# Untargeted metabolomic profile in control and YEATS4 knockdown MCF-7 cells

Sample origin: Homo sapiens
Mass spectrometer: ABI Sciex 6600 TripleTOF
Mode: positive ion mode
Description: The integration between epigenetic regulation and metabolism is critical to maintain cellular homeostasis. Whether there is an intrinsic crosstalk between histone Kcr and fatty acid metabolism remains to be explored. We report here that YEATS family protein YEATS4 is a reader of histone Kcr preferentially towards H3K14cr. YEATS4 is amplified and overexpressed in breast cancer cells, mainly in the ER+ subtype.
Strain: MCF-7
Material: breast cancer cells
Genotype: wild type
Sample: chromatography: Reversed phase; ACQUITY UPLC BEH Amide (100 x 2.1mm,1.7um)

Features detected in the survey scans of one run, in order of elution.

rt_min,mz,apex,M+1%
5.65,225.976,6.1e3,-
5.65,362.989,5.3e3,-
5.65,428.963,4.9e3,-
5.65,371.939,4.7e3,-
5.65,437.913,4.5e3,-
5.65,160.001,4.4e3,-
5.65,141.989,4.4e3,-
5.65,197.097,4.2e3,-
5.65,415.931,3.8e3,-
5.65,367.022,3.4e3,-
5.65,283.036,3.3e3,-
5.65,477.932,3.3e3,-
5.65,444.996,3.3e3,-
5.65,487.007,3.3e3,-
5.65,389.004,1.9e3,-
5.65,393.946,1.9e3,-
5.65,550.963,1.8e3,-
5.65,512.949,1.7e3,-
5.66,650.761,6.5e3,64
5.66,76.041,5.9e3,-
5.66,81.047,5.0e3,-
5.66,117.069,4.0e3,-
5.66,692.756,3.7e3,71
5.66,139.102,3.2e3,-
5.66,710.294,3.1e3,64
5.66,103.041,3.1e3,-
5.66,278.004,1.7e3,-
5.68,656.341,8.1e3,35
5.68,678.324,5.7e3,39
5.68,572.223,2.6e3,55
5.69,244.104,4.8e3,-
5.69,339.141,4.5e3,-
5.69,488.200,4.1e3,41
5.69,436.244,2.2e3,35
5.69,317.682,1.7e3,-
5.69,332.206,1.6e3,-
5.70,138.070,6.3e3,-
5.70,931.429,3.6e3,45
5.70,305.081,3.4e3,-
5.70,146.048,2.4e3,-
5.70,96.058,1.5e3,-
5.72,83.063,1.4e4,-
5.72,175.124,8.1e3,-
5.72,90.057,7.7e3,-
5.72,367.158,3.5e3,29
5.72,743.289,1.9e3,-
5.72,180.985,1.8e3,-
5.73,188.041,1.1e4,-
5.73,166.058,8.1e3,-
5.73,149.028,6.2e3,-
5.73,210.024,2.8e3,-
5.73,180.083,2.2e3,-
5.73,601.358,2.2e3,44
5.73,385.272,2.1e3,23
5.73,721.304,1.9e3,-
5.74,371.208,5.8e3,20
5.74,402.109,2.0e3,-
5.74,375.249,1.7e3,26
5.76,110.074,9.1e3,-
5.76,288.179,4.7e3,-
5.76,948.968,3.4e3,48
5.76,70.067,3.1e3,-
5.76,256.103,3.0e3,-
5.76,959.963,2.6e3,94
5.76,854.382,2.4e3,78
5.76,735.410,2.1e3,43
5.76,399.159,1.9e3,-
5.76,861.379,1.6e3,109
5.76,380.126,1.5e3,-
5.77,733.327,1.5e4,65
5.77,949.388,1.3e4,39
5.77,744.319,1.1e4,72
5.77,365.120,9.8e3,-
5.77,344.105,8.4e3,-
5.77,497.179,7.7e3,48
5.77,136.066,6.6e3,-
5.77,971.371,6.3e3,43
5.77,171.101,5.8e3,13
5.77,486.187,5.5e3,-
5.77,440.192,4.3e3,-
5.77,116.074,4.1e3,-
5.77,297.129,4.0e3,-
5.77,289.060,3.9e3,15
5.77,174.093,3.3e3,-
5.77,157.066,3.1e3,-
5.77,381.095,2.5e3,-
5.77,250.996,2.3e3,-
5.77,630.888,2.2e3,-
5.77,359.138,2.1e3,-
5.77,418.210,1.9e3,-
5.77,278.087,1.8e3,-
5.77,150.043,1.8e3,-
5.77,257.134,1.6e3,-
5.77,349.130,1.6e3,-
5.77,189.130,1.5e3,-
5.78,263.084,6.5e3,-
5.78,249.062,3.3e3,-
5.78,405.215,2.5e3,-
5.78,284.146,2.3e3,-
5.78,388.143,2.2e3,-
5.78,206.062,1.9e3,-
5.80,248.104,5.2e3,-
5.80,398.219,1.7e3,-
5.81,611.194,8.5e3,40
5.81,711.197,6.6e3,34
5.81,207.021,6.1e3,-
5.81,457.209,4.0e3,-
5.81,695.722,3.2e3,-
5.81,443.134,2.9e3,-
5.81,619.180,2.8e3,28
5.81,703.207,2.5e3,80
5.81,947.809,2.0e3,-
5.81,871.267,1.7e3,-
5.82,102.058,1.5e4,-
5.82,689.205,1.5e4,26
5.82,1031.342,1.3e4,39
5.82,337.122,1.1e4,-
5.82,521.145,1.0e4,27
5.82,353.088,9.5e3,-
5.82,857.264,8.7e3,32
5.82,1025.325,8.6e3,49
5.82,499.163,7.0e3,32
5.82,524.154,6.3e3,39
5.82,776.243,6.1e3,58
5.82,779.253,5.8e3,54
5.82,879.256,5.5e3,32
5.82,673.227,5.0e3,39
5.82,252.104,4.8e3,-
5.82,1199.400,4.8e3,-
5.82,860.272,4.6e3,58
5.82,129.662,4.2e3,-
5.82,1047.317,3.6e3,50
5.82,1193.382,3.4e3,43
5.82,505.169,3.3e3,35
5.82,944.302,2.5e3,105
5.82,435.225,2.4e3,-
5.82,705.179,2.4e3,-
5.82,784.228,2.4e3,-
5.82,146.637,2.3e3,-
5.82,873.240,2.1e3,57
5.82,1028.335,2.0e3,-
5.82,1041.296,1.9e3,-
5.82,841.283,1.9e3,-
5.82,532.143,1.8e3,-
5.82,226.089,1.7e3,-
5.82,616.170,1.6e3,-
5.82,945.288,1.6e3,-
5.82,1009.346,1.6e3,60
5.83,477.180,9.5e3,19
5.83,608.185,5.9e3,51
5.83,406.149,5.1e3,32
5.83,947.314,3.9e3,-
5.83,692.715,3.2e3,-
5.83,112.042,2.4e3,-
5.83,402.163,2.2e3,-
5.83,868.256,1.9e3,62
5.83,700.201,1.8e3,-
5.83,245.055,1.5e3,-
5.84,203.121,7.8e3,-
5.84,86.062,3.6e3,-
5.85,970.985,2.5e3,-
5.85,959.996,1.6e3,-
5.85,536.186,1.6e3,-
5.85,69.035,1.6e3,-
5.85,103.061,1.5e3,-
5.85,769.236,1.5e3,-
5.86,92.100,1.3e4,-
5.86,215.146,3.4e3,-
5.86,73.060,2.8e3,-
5.86,331.219,1.9e3,-
5.86,290.075,1.9e3,-
5.88,258.119,1.0e4,10
5.88,133.064,7.9e3,-
5.88,88.041,4.9e3,-
5.88,280.103,4.7e3,-
5.88,262.137,4.7e3,-
5.88,681.205,4.6e3,36
5.88,849.267,3.3e3,34
5.88,345.089,3.3e3,-
5.88,177.030,2.9e3,-
5.88,574.261,2.2e3,65
5.88,1017.325,2.1e3,43
5.88,60.046,2.0e3,-
5.88,957.475,1.9e3,-
5.88,675.188,1.8e3,43
5.88,529.124,1.7e3,-
5.88,318.077,1.7e3,-
5.89,789.418,1.0e4,38
5.89,373.230,9.6e3,-
5.89,479.240,8.1e3,12
5.89,513.147,5.9e3,20
5.89,563.271,4.7e3,64
5.89,783.411,3.0e3,38
5.89,679.384,3.0e3,64
5.89,560.261,2.4e3,53
5.89,155.046,2.4e3,-
5.89,571.252,2.3e3,63
5.89,476.231,2.1e3,59
5.89,658.292,1.7e3,-
5.89,150.018,1.5e3,-
